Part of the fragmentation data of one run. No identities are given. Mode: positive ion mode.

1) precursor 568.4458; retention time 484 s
- strong [over 20%]: 145.1011; 209.1320; 157.1022; 119.0853; 159.1161; 338.2592; 133.1018; 197.1321; 183.1159; 105.0697; 211.1478; 131.0853; 430.3180; 195.1187; 143.0854; 169.1022; 185.1305; 323.2363

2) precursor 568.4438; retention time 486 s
- strong [over 20%]: 145.1007; 209.1341; 133.1012; 119.0850; 157.1024; 197.1320; 143.0845; 338.2608; 105.0702; 185.1338; 159.1163; 211.1483; 131.0863; 223.1492; 476.3623; 107.0846; 173.1302; 195.1181

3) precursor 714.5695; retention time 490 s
- strong [over 20%]: 262.2534; 263.2570
- weak [up to 20%]: 250.2548; 280.2653; 599.5034; 603.5319; 281.2676; 516.4767; 337.2749; 601.5175; 600.5109; 534.4857

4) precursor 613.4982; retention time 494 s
- strong [over 20%]: 335.2592; 595.4772; 131.0829; 261.2209; 338.2748; 161.1335; 119.0838; 147.1173; 109.1011; 337.2736; 135.1173; 96.0857; 199.1462; 341.2766; 259.2044; 521.4324; 189.1608; 539.4469

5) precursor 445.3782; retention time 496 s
- strong [over 20%]: 139.0754; 417.3713; 307.3008; 418.3769; 109.1000
- weak [up to 20%]: 289.2887; 163.1447; 308.3040; 135.1163; 189.1344; 140.0754; 173.0960; 111.1103; 427.3547; 107.0855; 123.0848; 290.2934; 95.0851

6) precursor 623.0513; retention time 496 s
- strong [over 20%]: 540.0051; 477.9938; 558.0148; 393.9699
- weak [up to 20%]: 331.9544; 455.9898; 475.9918; 413.9773; 415.9735; 541.0063; 223.0959; 351.9608; 245.9414; 290.9324; 289.9435; 311.9467; 457.9861; 269.9419

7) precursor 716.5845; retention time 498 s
- strong [over 20%]: 536.5036; 537.5052; 282.2809
- weak [up to 20%]: 264.2697; 272.2561; 518.4932; 283.2838; 538.5059; 121.1017; 247.2428; 519.4940; 554.5119

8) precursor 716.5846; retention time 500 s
- strong [over 20%]: 536.5037; 282.2805; 537.5058; 264.2682
- weak [up to 20%]: 272.2563; 283.2829; 518.4863; 538.5090; 265.2715; 247.2459; 519.4949; 603.5311; 554.5170

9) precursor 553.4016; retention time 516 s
- strong [over 20%]: 313.1828; 124.0853
- weak [up to 20%]: 314.1878; 315.1733; 263.2034; 125.0879; 123.0908; 312.1715

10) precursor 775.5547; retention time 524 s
- strong [over 20%]: 519.2905; 497.3063; 520.2943; 313.3036
- weak [up to 20%]: 603.5005; 773.5934; 604.5416; 229.0993; 599.4875

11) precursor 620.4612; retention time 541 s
- strong [over 20%]: 192.0792; 160.0511; 165.0907
- weak [up to 20%]: 161.0557; 193.0840; 205.1244; 413.9738; 540.0154; 558.0257; 477.9875

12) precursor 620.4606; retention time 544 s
- strong [over 20%]: 540.0020; 192.0793; 477.9925; 265.9577; 475.9729; 331.9548; 207.1300; 247.9356; 351.9658; 204.9677; 267.9505; 289.9455; 618.4231
- weak [up to 20%]: 160.0540; 393.9773

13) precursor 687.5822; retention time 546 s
- strong [over 20%]: 575.5070; 576.4935; 685.5588

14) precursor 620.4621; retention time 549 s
- strong [over 20%]: 192.1673; 160.1253
- weak [up to 20%]: 193.1697; 165.1681; 161.1300

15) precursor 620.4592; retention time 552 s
- strong [over 20%]: 192.1663; 160.1212; 165.1675
- weak [up to 20%]: 540.2527; 558.2580; 332.0956; 310.0917; 352.1224; 161.1362; 456.2015; 476.2221; 394.1372; 205.2205; 270.0695; 374.1259; 396.1626; 478.2070; 193.1813

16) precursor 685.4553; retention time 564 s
- strong [over 20%]: 553.3310; 665.8170

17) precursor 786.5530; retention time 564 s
- strong [over 20%]: 124.0877; 495.2657; 551.3301
- weak [up to 20%]: 496.2689; 552.3331; 607.3929; 123.0937; 125.0833; 327.0826; 439.1967; 440.1965; 383.1246; 184.0670; 608.4055; 122.0955

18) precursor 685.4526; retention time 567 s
- strong [over 20%]: 497.2505; 331.2658

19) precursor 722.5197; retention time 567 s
- strong [over 20%]: 495.2694; 551.3253; 439.1964; 496.2707; 552.3287
- weak [up to 20%]: 607.3906; 685.4308; 327.0846; 608.3889; 601.5189; 611.5108; 686.4339; 663.4597; 231.8149; 589.5135; 352.7097; 685.9517; 553.3273

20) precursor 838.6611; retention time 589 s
- strong [over 20%]: 124.0873; 835.6403; 500.3127; 101.0725; 659.5693; 213.1631; 123.0985; 133.0807; 501.3226
- weak [up to 20%]: 836.6319; 676.5785

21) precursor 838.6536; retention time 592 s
- strong [over 20%]: 222.0647; 298.1239; 658.5642; 157.1040; 802.5997

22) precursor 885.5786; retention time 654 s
- strong [over 20%]: 607.2494; 547.2310; 548.2335; 606.2435; 608.2532
- weak [up to 20%]: 579.2555; 549.2310; 580.2599; 609.2564; 857.5560; 519.2256; 473.1969; 474.1932; 475.2116

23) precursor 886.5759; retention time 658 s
- strong [over 20%]: 547.2314; 607.2513; 548.2325; 608.2531; 606.2437
- weak [up to 20%]: 579.2578; 609.2580; 549.2366; 519.2346; 580.2674; 533.1987; 857.5415; 563.2348

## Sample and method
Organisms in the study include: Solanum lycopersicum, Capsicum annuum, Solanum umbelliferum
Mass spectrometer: micrOTOF-Q II
Material: yellow leaf
Extract: ethyl acetate:methanol:water 2:2:1
Project: 3D Nightshades MTQ
Keywords: Plant, Metabolomics, Untargeted Metabolomics, GNPS, Nightshade
Accession: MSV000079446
